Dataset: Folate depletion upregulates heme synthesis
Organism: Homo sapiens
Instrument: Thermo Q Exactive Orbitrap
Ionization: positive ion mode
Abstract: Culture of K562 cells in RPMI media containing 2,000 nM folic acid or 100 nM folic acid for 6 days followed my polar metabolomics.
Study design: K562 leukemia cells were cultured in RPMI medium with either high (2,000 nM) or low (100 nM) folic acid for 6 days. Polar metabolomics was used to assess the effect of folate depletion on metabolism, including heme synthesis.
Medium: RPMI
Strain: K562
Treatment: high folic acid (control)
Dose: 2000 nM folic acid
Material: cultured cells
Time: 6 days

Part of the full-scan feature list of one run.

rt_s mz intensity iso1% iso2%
292 102.128 2.4e5 - -
292 176.092 2.3e5 - -
292 95.061 2.1e5 - -
292 219.134 2.1e5 - -
292 154.098 2.1e5 - -
292 808.585 1.9e5 - -
292 143.155 1.8e5 - -
292 242.114 1.5e5 - -
292 116.107 1.5e5 - -
292 281.125 1.4e5 - -
292 186.088 1.3e5 - -
292 84.509 1.2e5 - -
292 265.082 1.1e5 - -
295 326.098 1.5e6 16 -
295 212.103 4.1e5 - -
295 178.050 3.9e5 - -
295 365.096 2.6e5 - -
295 283.093 1.9e5 - -
295 240.051 1.7e5 - -
295 293.134 1.6e5 - -
295 249.108 1.5e5 - -
295 296.098 1.3e5 - -
295 86.060 1.2e5 - -
295 265.093 1.1e5 - -
297 156.066 1.3e6 10 -
297 143.045 1.0e6 - -
297 275.088 8.8e5 - -
297 196.061 6.5e5 - -
297 366.140 5.8e5 - -
297 318.082 4.5e5 - -
297 255.050 3.2e5 - -
297 264.108 2.6e5 - -
297 264.048 2.4e5 - -
297 255.098 2.3e5 - -
297 201.040 2.0e5 - -
297 224.103 1.8e5 - -
297 188.038 1.7e5 - -
297 244.043 1.5e5 - -
297 114.066 1.3e5 - -
297 333.130 1.2e5 - -
297 237.087 1.0e5 - -
299 228.196 4.4e5 - -
299 114.055 4.2e5 - -
299 183.040 2.0e5 - -
299 259.045 1.7e5 - -
299 315.119 1.7e5 - -
299 336.129 1.5e5 - -
299 343.076 1.4e5 - -
299 416.082 1.4e5 - -
299 446.130 1.3e5 - -
299 210.064 1.3e5 - -
299 663.454 1.2e5 - -
299 304.102 1.2e5 - -
299 394.098 1.2e5 - -
301 204.051 8.7e5 - -
301 88.076 1.7e5 - -
303 241.082 1.6e6 - -
303 231.098 1.3e6 - -
303 183.029 1.3e6 - -
303 238.092 8.1e5 - -
303 365.083 6.9e5 - -
303 362.072 3.7e5 - -
303 344.061 2.4e5 - -
303 172.024 2.4e5 - -
303 215.055 2.2e5 - -
303 373.125 1.9e5 - -
303 224.067 1.9e5 - -
303 233.077 1.7e5 - -
303 244.070 1.3e5 - -
303 180.030 1.3e5 - -
303 201.124 1.1e5 - -
303 285.108 1.1e5 - -
303 236.077 1.1e5 - -
305 125.035 7.8e5 - -
305 282.118 6.0e5 16 -
305 248.014 5.6e5 - -
305 305.098 4.0e5 - -
305 240.098 3.7e5 - -
305 160.061 3.5e5 - -
305 194.045 3.3e5 - -
305 287.088 2.9e5 - -
305 328.066 2.3e5 - -
305 284.124 2.2e5 - -
305 201.080 1.9e5 - -
305 363.140 1.8e5 - -
305 312.119 1.4e5 - -
305 509.061 1.4e5 - -
305 350.156 1.4e5 - -
305 302.135 1.3e5 - -
305 273.120 1.3e5 - -
305 300.119 1.2e5 - -
305 72.081 1.2e5 - -
305 283.024 1.1e5 - -
305 708.512 1.0e5 - -
308 227.103 1.6e6 13 -
308 261.108 1.1e6 10 -
308 402.103 1.1e6 15 -
308 374.072 7.2e5 17 -
308 407.130 6.2e5 - -
308 357.045 4.7e5 - -
308 379.099 4.6e5 - -
308 266.025 4.4e5 - -
308 139.062 3.1e5 - -
308 169.061 3.1e5 - -
308 201.077 2.8e5 - -
308 324.093 2.6e5 - -
308 184.061 2.5e5 - -
308 116.034 2.3e5 - -
308 208.065 2.1e5 - -
308 281.063 2.0e5 - -
308 250.051 1.9e5 - -
308 103.039 1.7e5 - -
308 330.060 1.5e5 - -
308 290.135 1.4e5 - -
308 206.066 1.4e5 - -
308 316.066 1.4e5 - -
308 304.066 1.3e5 - -
308 286.104 1.2e5 - -
308 420.333 1.2e5 - -
308 353.156 1.1e5 - -
308 214.181 1.1e5 - -
308 184.032 1.1e5 - -
310 112.051 1.1e6 - -
310 142.063 9.1e5 - -
310 165.019 5.7e5 - -
310 309.072 4.8e5 - -
310 147.077 2.3e5 - -
310 384.054 2.3e5 - -
310 379.028 2.2e5 - -
310 288.083 2.1e5 - -
310 181.037 1.7e5 - -
310 381.150 1.6e5 - -
310 282.109 1.6e5 - -
310 238.083 1.3e5 - -
312 297.129 3.5e5 - -
312 137.046 3.4e5 - -
312 430.120 1.0e5 - -
314 232.082 4.5e5 - -
314 184.108 3.7e5 - -
316 200.176 5.9e5 - -
316 319.114 5.1e5 - -
316 250.140 4.9e5 - -
316 173.100 4.3e5 - -
316 152.071 3.8e5 - -
316 434.094 3.7e5 - -
316 140.082 2.6e5 - -
316 374.109 2.5e5 - -
316 362.086 2.4e5 - -
316 249.185 2.4e5 - -
316 269.077 2.0e5 - -
316 158.154 1.7e5 - -
316 200.165 1.6e5 - -
316 316.103 1.6e5 - -
316 289.140 1.5e5 - -
316 173.031 1.4e5 - -
319 226.119 1.0e6 15 -
319 218.066 7.7e5 - -
319 137.071 6.9e5 - -
319 166.050 6.4e5 - -
319 205.082 5.4e5 - -
319 113.035 5.3e5 - -
319 188.092 3.9e5 - -
319 231.050 2.7e5 - -
319 315.174 2.4e5 - -
319 336.093 1.8e5 - -
319 218.114 1.7e5 - -
319 210.040 1.7e5 - -
319 213.040 1.4e5 - -
319 462.125 1.3e5 - -
321 252.072 1.1e6 - -
321 223.083 1.0e6 - -
321 248.077 1.0e6 - -
321 174.090 5.8e5 - -
321 202.071 5.3e5 - -
321 132.096 4.1e5 - -
321 142.050 3.1e5 - -
321 167.034 2.5e5 - -
321 199.089 2.2e5 - -
321 132.095 2.0e5 - -
321 233.040 1.9e5 - -
321 108.068 1.6e5 - -
321 251.000 1.5e5 - -
321 114.066 1.4e5 - -
323 144.066 1.3e6 - -
323 83.061 6.4e5 - -
323 250.092 5.7e5 - -
323 184.072 5.6e5 - -
323 336.177 3.8e5 - -
323 112.053 3.6e5 - -
323 209.092 3.4e5 - -
323 309.101 3.2e5 - -
323 488.141 2.8e5 - -
323 304.150 2.4e5 - -
323 82.053 2.3e5 - -
323 132.061 2.2e5 - -
323 252.102 2.2e5 - -
323 217.098 2.0e5 - -
323 144.102 2.0e5 - -
323 331.114 1.6e5 - -
323 155.063 1.6e5 - -
323 163.133 1.5e5 - -
323 346.054 1.5e5 - -
323 221.999 1.5e5 - -
323 455.188 1.5e5 - -
323 404.083 1.5e5 - -
323 140.071 1.4e5 - -
323 130.063 1.3e5 - -
323 192.066 1.1e5 - -
323 369.151 1.1e5 - -
325 330.080 1.1e6 - -
325 92.110 9.2e5 - -
325 306.082 8.4e5 - -
325 132.097 6.7e5 - -
325 288.072 4.6e5 - -
325 256.093 3.8e5 - -
325 134.106 3.3e5 - -
325 333.093 3.3e5 - -
325 213.051 3.0e5 - -
325 346.075 2.9e5 - -
325 268.103 2.7e5 - -
325 112.040 2.6e5 - -
325 111.060 2.6e5 - -
325 175.072 2.3e5 - -
325 132.143 2.3e5 - -
325 210.197 2.2e5 - -
325 102.128 2.1e5 - -
325 383.073 1.9e5 - -
325 184.181 1.7e5 - -
325 157.134 1.7e5 - -
325 283.045 1.6e5 - -
325 285.089 1.5e5 - -
325 718.575 1.4e5 - -
325 313.067 1.4e5 - -
325 433.332 1.2e5 - -
325 74.098 1.2e5 - -
325 720.590 1.1e5 - -
325 444.150 1.0e5 - -
325 84.509 1.0e5 - -
327 132.098 7.3e5 - -
327 383.167 4.3e5 - -
327 370.234 3.8e5 - -
327 220.113 2.6e5 - -
327 243.171 2.5e5 - -
327 221.092 2.3e5 - -
327 132.110 2.1e5 - -
327 279.059 1.9e5 - -
327 87.094 1.5e5 - -
327 228.232 1.4e5 - -
327 353.193 1.3e5 - -
329 141.066 7.6e5 - -
329 154.050 6.6e5 - -
329 493.168 3.4e5 - -
329 276.156 2.9e5 - -
329 145.061 2.2e5 - -
329 390.176 1.7e5 - -
329 88.039 1.7e5 - -
329 138.116 1.6e5 - -
329 425.302 1.5e5 - -
329 415.171 1.4e5 - -
329 285.108 1.2e5 - -
331 113.071 1.6e6 - -
331 335.106 8.8e5 21 -
331 276.072 3.8e5 - -
331 230.114 3.8e5 - -
331 259.103 3.3e5 - -
331 154.061 2.6e5 - -
331 167.043 1.8e5 - -
331 288.108 1.6e5 - -
331 260.124 1.5e5 - -
331 240.051 1.4e5 - -
331 421.110 1.4e5 - -
331 291.119 1.3e5 - -
331 345.093 1.3e5 - -
331 194.066 1.3e5 - -
331 201.124 1.2e5 - -
331 206.066 1.2e5 - -
331 195.123 1.1e5 - -
334 236.023 6.4e5 - -
334 149.064 1.4e5 - -
334 302.135 1.4e5 - -
334 171.124 1.4e5 - -
334 258.098 1.3e5 - -
334 226.083 1.2e5 - -
334 267.155 1.1e5 - -
336 202.035 1.0e6 - -
336 140.034 3.6e5 - -
336 174.040 2.1e5 - -
336 113.024 2.0e5 - -
336 138.019 2.0e5 - -
336 214.181 1.2e5 - -
336 218.012 1.2e5 - -
336 420.320 1.2e5 - -
336 281.135 1.1e5 - -
336 243.062 1.1e5 - -
336 289.140 1.0e5 - -
338 284.197 6.1e5 15 -
338 225.051 3.2e5 - -
338 240.143 1.8e5 - -
338 189.051 1.5e5 - -
338 159.048 1.5e5 - -
338 281.008 1.2e5 - -
338 114.019 1.0e5 - -
338 244.093 1.0e5 - -
340 190.071 1.1e6 6 -
340 288.119 4.0e5 - -
340 137.024 1.6e5 - -
340 292.103 1.1e5 - -
342 217.119 6.5e5 11 -
342 168.066 3.2e5 - -
342 296.124 2.2e5 - -
342 150.055 1.0e5 - -
344 130.050 9.7e5 - -
344 103.050 4.0e5 - -
344 130.087 1.3e5 - -
344 166.014 1.1e5 - -
347 300.121 1.3e6 - -
347 211.072 8.8e5 10 -
347 221.077 6.7e5 - -
347 258.109 4.7e5 - -
347 145.050 3.9e5 - -
347 382.135 1.7e5 - -
347 280.103 1.5e5 - -
347 156.085 1.2e5 - -
347 185.032 1.2e5 - -
349 116.071 4.8e5 - -
349 124.040 1.9e5 - -
349 186.088 1.7e5 - -
349 251.000 1.5e5 - -
349 343.076 1.3e5 - -
349 444.150 1.1e5 - -
349 315.059 1.1e5 - -
351 155.082 1.3e6 - -
351 132.097 5.8e5 - -
351 132.107 4.6e5 - -
351 118.081 2.5e5 - -
351 336.177 2.4e5 - -
351 184.064 2.2e5 - -
351 390.176 1.7e5 - -
351 203.067 1.6e5 - -
351 89.108 1.6e5 - -
351 132.142 1.6e5 - -
351 240.098 1.2e5 - -
351 236.065 1.1e5 - -
351 814.631 1.1e5 - -
351 138.116 1.0e5 - -
353 92.110 1.1e6 - -
353 137.046 8.5e5 - -
353 367.086 8.1e5 - -
353 370.234 4.2e5 - -
353 190.083 4.0e5 - -
353 219.061 3.2e5 - -
353 133.099 2.7e5 - -
353 86.099 2.6e5 - -
353 252.102 2.2e5 - -
353 350.109 1.8e5 - -
353 425.301 1.6e5 - -
353 269.088 1.4e5 - -
353 334.161 1.4e5 - -
353 146.981 1.3e5 - -
353 254.066 1.2e5 - -
353 420.332 1.2e5 - -
353 87.094 1.2e5 - -
353 86.075 1.2e5 - -
353 119.086 1.2e5 - -
353 353.192 1.1e5 - -
353 135.102 1.1e5 - -
353 187.127 1.1e5 - -
355 245.999 6.9e5 - -
355 132.097 5.4e5 - -
355 211.012 4.8e5 - -
355 235.165 2.8e5 - -
355 291.070 2.3e5 - -
355 86.094 2.2e5 - -
355 161.096 2.1e5 - -
355 178.071 1.9e5 - -
355 239.991 1.7e5 - -
355 276.119 1.3e5 - -
355 195.088 1.2e5 - -
357 158.166 6.9e5 - -
357 130.159 6.2e5 - -
357 118.090 2.7e5 - -
357 119.084 2.1e5 - -
357 122.072 1.8e5 - -
357 289.140 1.4e5 - -
357 118.121 1.3e5 - -
357 206.049 1.1e5 - -
357 176.140 1.0e5 - -
360 272.077 9.1e5 12 -
360 215.067 7.8e5 - -
360 245.113 4.1e5 - -
360 118.082 3.2e5 - -
360 228.098 3.0e5 - -
360 140.082 2.5e5 - -
360 312.069 2.1e5 - -
360 72.081 1.6e5 - -
360 338.342 1.2e5 - -
360 332.098 1.2e5 - -
360 334.125 1.1e5 - -
360 194.093 1.0e5 - -
362 281.135 2.7e5 - -
